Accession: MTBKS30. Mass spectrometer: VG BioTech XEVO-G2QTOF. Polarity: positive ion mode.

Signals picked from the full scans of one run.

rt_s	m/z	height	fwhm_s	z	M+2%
176	800.159	2.5e2	7	2	-
176	519.021	2.3e2	5	-	-
176	301.045	2.1e2	7	-	-
176	705.167	1.9e2	17	1	-
176	1481.426	1.9e2	6	-	-
177	776.244	4.6e2	8	-	-
177	186.955	3.2e2	8	-	-
178	141.960	1.4e2	27	-	-
178	141.092	1.3e2	7	-	-
178	935.260	5.8e2	4	-	-
178	110.021	3.6e2	7	-	-
179	935.278	3.4e2	8	-	-
179	169.977	2.7e2	4	-	-
179	936.251	1.4e2	5	-	-
179	223.129	1.3e2	2	-	-
180	710.189	3.1e2	9	-	-
180	165.091	2.8e2	4	-	-
180	414.072	2.6e2	7	-	-
180	213.115	2.3e2	4	-	-
180	387.200	4.4e2	9	-	-
180	202.952	3.4e2	2	-	-
180	171.992	2.3e2	5	-	-
180	323.126	1.8e2	2	-	-
180	154.990	1.5e2	10	-	-
180	225.146	2.5e2	4	-	-
180	130.969	2.2e2	4	-	-
180	675.189	2.0e2	7	-	-
180	936.284	1.8e2	2	-	-
181	388.203	2.0e2	4	-	-
181	516.124	1.7e2	4	-	-
181	130.156	1.5e2	6	-	-
181	343.084	1.7e2	10	-	-
183	521.203	4.8e2	5	-	-
183	153.126	2.9e2	4	-	-
183	130.159	2.2e2	7	-	-
183	197.083	1.7e2	6	-	-
183	784.176	1.3e2	7	-	-
184	191.141	4.6e2	6	-	-
184	209.154	4.0e2	7	-	-
184	384.167	2.4e2	5	-	-
